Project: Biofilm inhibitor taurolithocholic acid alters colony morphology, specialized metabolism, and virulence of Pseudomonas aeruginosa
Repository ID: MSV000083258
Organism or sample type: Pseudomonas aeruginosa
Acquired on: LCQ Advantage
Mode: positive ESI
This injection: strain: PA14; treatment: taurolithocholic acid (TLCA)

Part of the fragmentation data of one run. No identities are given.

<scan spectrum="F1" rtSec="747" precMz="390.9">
<MZ>149.0 166.8 260.0 278.8 345.9</MZ>
<y>100 51 9 63 4</y>
</scan>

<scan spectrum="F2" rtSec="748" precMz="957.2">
<MZ>333.8 352.7 367.0 523.5 565.4 575.1 605.0 632.1 635.4 649.8 653.3 695.2 779.6 808.8 826.6 854.4 888.4 891.0 891.8 893.4 898.9 922.2 935.2 938.5 939.3 955.4</MZ>
<y>14 11 22 25 34 17 27 35 100 4 15 9 14 15 37 45 33 58 26 36 9 32 21 72 35 17</y>
</scan>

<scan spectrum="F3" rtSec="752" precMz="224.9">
<MZ>207.0 208.1 224.9</MZ>
<y>100 11 18</y>
</scan>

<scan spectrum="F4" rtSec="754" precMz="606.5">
<MZ>279.7 368.1 383.1 411.4 476.0 499.8 552.8 562.2 606.2</MZ>
<y>21 15 13 16 8 25 4 7 100</y>
</scan>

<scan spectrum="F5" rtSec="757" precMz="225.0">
<MZ>207.0 208.0 224.9</MZ>
<y>100 10 18</y>
</scan>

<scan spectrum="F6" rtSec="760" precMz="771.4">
<MZ>285.9 332.2 334.8 341.9 385.8 402.5 434.6 450.2 465.0 508.0 553.3 554.2 601.4 615.2 669.3 683.5 703.8 721.9 726.9 752.4 771.1</MZ>
<y>19 54 44 14 80 39 22 10 95 45 12 52 28 12 43 7 38 100 92 5 40</y>
</scan>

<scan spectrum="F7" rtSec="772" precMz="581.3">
<MZ>190.8 204.8 219.9 228.5 235.4 243.4 263.8 269.9 274.8 279.0 287.3 314.9 323.0 338.9 352.9 376.1 384.3 386.3 394.1 418.9 450.9 458.7 474.9 481.5 483.9 498.7 516.2 533.3 537.7 556.9 558.2 563.4 567.3 568.6 574.5 575.5</MZ>
<y>38 12 48 18 27 29 39 43 32 39 37 39 10 21 19 18 9 10 31 10 33 11 16 14 16 12 12 75 40 15 29 11 100 22 62 47</y>
</scan>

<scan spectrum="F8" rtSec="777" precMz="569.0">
<MZ>177.0 225.2 228.1 235.3 290.0 294.7 299.3 306.8 309.3 313.7 316.6 350.1 354.2 366.3 368.8 382.2 384.6 392.0 409.5 410.9 418.1 440.8 475.2 477.9 496.0 497.8 500.1 507.9 537.8 538.8 545.8 552.4 556.8 559.3 560.0 569.2</MZ>
<y>20 31 34 36 33 45 30 36 91 44 36 30 23 33 100 27 46 30 36 26 30 29 27 32 32 46 81 21 27 62 39 36 37 55 24 77</y>
</scan>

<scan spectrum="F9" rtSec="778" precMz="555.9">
<MZ>176.5 184.4 190.0 203.7 220.9 228.2 231.6 234.7 236.1 256.7 258.2 259.8 265.1 272.2 308.9 318.5 324.1 347.6 365.4 383.7 391.0 411.7 416.1 427.9 437.8 442.5 447.5 461.5 472.1 502.1 515.7 535.0 536.5 543.9 549.6 556.0</MZ>
<y>29 25 56 40 27 26 67 35 26 34 60 32 76 63 38 80 63 54 37 45 30 100 29 30 42 56 63 48 33 35 25 34 28 32 80 31</y>
</scan>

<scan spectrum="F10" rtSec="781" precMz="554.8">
<MZ>222.6 231.3 232.4 236.2 246.3 251.8 262.1 275.0 279.9 288.5 294.6 309.6 340.0 342.9 343.6 346.0 348.8 379.7 382.9 384.3 385.6 392.2 398.3 401.7 406.0 410.7 422.0 424.8 446.3 492.6 533.4 536.4 537.1 540.1 546.3 546.9</MZ>
<y>24 29 28 47 59 38 48 39 47 32 38 47 78 26 34 66 100 49 33 22 22 22 39 60 23 40 23 44 39 21 24 42 32 53 44 46</y>
</scan>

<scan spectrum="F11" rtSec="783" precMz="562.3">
<MZ>181.7 191.9 230.6 235.0 240.9 248.2 260.7 264.7 281.0 284.7 287.2 297.0 309.0 338.3 350.4 352.5 359.3 362.4 363.0 365.6 370.6 373.5 390.4 477.4 490.9 501.7 525.3 535.7 536.6 538.2 542.8 545.2 549.9 551.5 556.3 558.0</MZ>
<y>46 57 23 22 31 61 25 51 24 48 43 86 57 50 32 97 43 44 49 87 49 60 44 39 36 58 100 22 30 23 43 44 59 74 48 67</y>
</scan>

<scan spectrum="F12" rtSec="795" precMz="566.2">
<MZ>195.1 206.0 220.7 276.2 278.9 283.1 294.9 313.9 324.3 326.3 334.8 350.2 364.5 370.2 384.1 386.1 390.2 396.2 397.7 402.5 412.9 437.3 442.3 443.1 445.6 457.9 486.7 514.2 515.6 523.6 538.0 544.9 547.5 551.1 566.0</MZ>
<y>20 13 9 14 33 6 5 49 8 6 17 14 48 72 14 23 27 37 33 13 5 13 33 26 37 15 100 24 7 46 5 25 45 16 58</y>
</scan>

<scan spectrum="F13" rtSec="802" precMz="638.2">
<MZ>396.0 575.2 638.4</MZ>
<y>16 100 49</y>
</scan>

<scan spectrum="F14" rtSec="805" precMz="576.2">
<MZ>176.8 190.8 205.9 218.7 228.6 234.9 258.6 264.8 272.4 285.8 310.0 314.5 351.1 352.0 353.0 353.9 372.2 379.0 417.1 431.5 442.0 452.1 501.6 516.8 521.1 530.9 532.0 551.1 576.2</MZ>
<y>38 22 52 8 17 29 12 21 23 21 10 17 15 10 15 35 82 4 32 21 15 19 17 9 16 14 19 15 100</y>
</scan>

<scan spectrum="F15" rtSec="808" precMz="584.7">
<MZ>245.2 247.8 308.7 341.3 342.7 352.8 373.5 396.8 398.3 435.9 451.6 455.2 469.1 503.2 559.2 584.5</MZ>
<y>72 5 30 26 40 6 100 11 9 89 45 30 8 6 9 48</y>
</scan>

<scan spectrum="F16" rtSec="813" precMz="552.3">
<MZ>161.5 199.0 204.8 212.6 234.8 244.1 249.9 255.6 285.7 295.5 325.4 330.8 337.8 356.0 378.7 386.0 413.4 424.4 439.4 440.0 449.0 450.2 459.2 468.7 487.9 493.0 496.0 500.5 503.9 509.1 513.1 535.4 537.1</MZ>
<y>12 17 17 19 84 16 10 41 6 28 30 50 32 69 5 51 8 22 12 6 6 45 25 11 12 100 23 17 9 35 24 6 12</y>
</scan>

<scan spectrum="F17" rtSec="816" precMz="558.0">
<MZ>176.5 189.7 196.6 199.0 212.0 219.9 268.0 278.9 297.2 307.0 309.0 354.5 363.6 368.7 383.9 394.8 395.8 420.4 440.8 445.2 456.1 457.1 470.9 500.3 514.9 521.9 529.6 540.4 541.7 545.1</MZ>
<y>8 51 59 33 22 100 44 27 62 7 36 33 26 10 58 11 7 52 74 6 6 21 25 14 31 24 36 29 20 15</y>
</scan>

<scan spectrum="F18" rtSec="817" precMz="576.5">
<MZ>176.7 181.8 220.6 229.0 235.1 237.8 248.9 277.5 308.7 322.9 325.0 342.3 366.9 370.3 375.5 381.7 407.1 411.5 455.8 465.2 490.0 516.2 517.8 524.0 531.3 538.6 545.2 557.8</MZ>
<y>18 39 10 19 5 35 38 33 54 28 15 18 49 13 100 7 27 51 7 69 24 26 9 5 13 29 62 13</y>
</scan>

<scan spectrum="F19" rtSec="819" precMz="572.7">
<MZ>174.8 177.0 181.8 182.4 190.7 197.8 228.0 248.9 256.9 264.8 278.8 280.6 287.3 322.0 337.6 350.5 352.7 366.9 379.0 382.1 384.7 405.7 427.0 448.6 461.4 470.1 472.5 485.0 513.2 513.9 515.1 517.0 527.7 528.9 535.8 559.0</MZ>
<y>27 71 19 21 43 32 16 67 21 21 14 26 100 35 48 25 9 9 10 38 25 10 21 10 16 24 12 45 18 55 58 10 19 12 11 13</y>
</scan>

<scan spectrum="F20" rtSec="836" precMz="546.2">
<MZ>176.8 188.8 191.0 192.8 200.9 204.0 205.8 212.9 220.7 234.9 238.3 257.4 262.7 263.5 278.6 292.9 296.7 306.6 322.7 323.4 327.5 341.0 360.7 364.7 366.9 397.2 407.2 425.0 431.3 433.3 469.2 472.6 488.2 501.2 521.1 527.7</MZ>
<y>46 19 31 18 19 35 19 55 49 47 21 23 30 100 66 27 47 45 60 25 30 52 26 42 39 24 55 22 24 34 21 75 29 49 25 33</y>
</scan>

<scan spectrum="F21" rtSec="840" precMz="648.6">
<MZ>196.9 221.3 265.6 319.0 407.0 407.7 493.8 573.9 588.2 630.2 630.8 648.3</MZ>
<y>26 18 10 17 23 59 100 88 24 69 44 81</y>
</scan>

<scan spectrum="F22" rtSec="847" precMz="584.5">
<MZ>227.2 294.6 322.8 360.1 395.5 396.5 426.0 434.5 447.5 457.8 461.4 474.4 476.2 513.0 541.1 565.3 566.1 567.7 584.6</MZ>
<y>47 28 25 36 20 77 61 52 90 5 18 8 29 24 82 6 10 92 100</y>
</scan>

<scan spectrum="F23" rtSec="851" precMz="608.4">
<MZ>311.1 366.8 437.2 438.0 475.0 488.7 500.0 507.1 562.1 578.9 590.4 595.3</MZ>
<y>26 21 7 11 17 14 13 25 13 49 100 29</y>
</scan>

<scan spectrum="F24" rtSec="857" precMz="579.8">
<MZ>176.8 190.8 226.0 252.6 269.4 274.6 288.4 331.0 337.1 397.0 472.0 486.5 496.9 498.1 544.9 554.7 560.9 562.0 562.6 566.3 579.5</MZ>
<y>6 27 21 15 40 23 3 9 24 9 16 16 8 29 19 29 15 8 15 8 100</y>
</scan>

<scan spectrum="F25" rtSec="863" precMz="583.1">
<MZ>190.0 220.8 290.6 344.2 482.0 495.5 539.5 549.6 554.7 583.3</MZ>
<y>29 5 10 12 5 12 5 12 55 100</y>
</scan>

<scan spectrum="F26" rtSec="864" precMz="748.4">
<MZ>443.9 607.2 621.6 682.2 687.3 697.2 700.6 727.9 729.2 748.1</MZ>
<y>52 19 16 18 100 26 23 13 17 15</y>
</scan>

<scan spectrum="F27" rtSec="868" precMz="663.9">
<MZ>317.9 356.7 484.9 550.6 562.0 577.1 638.5 644.9 663.8</MZ>
<y>27 44 26 19 59 15 53 100 58</y>
</scan>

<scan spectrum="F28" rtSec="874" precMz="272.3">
<MZ>271.2 272.2</MZ>
<y>14 100</y>
</scan>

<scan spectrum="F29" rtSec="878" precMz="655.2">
<MZ>185.1 277.4 346.5 367.1 379.1 385.1 398.9 593.4 606.5 607.4 653.0 655.5</MZ>
<y>43 7 27 100 23 35 20 11 27 35 10 18</y>
</scan>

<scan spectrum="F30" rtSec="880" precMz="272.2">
<MZ>271.2 272.2</MZ>
<y>16 100</y>
</scan>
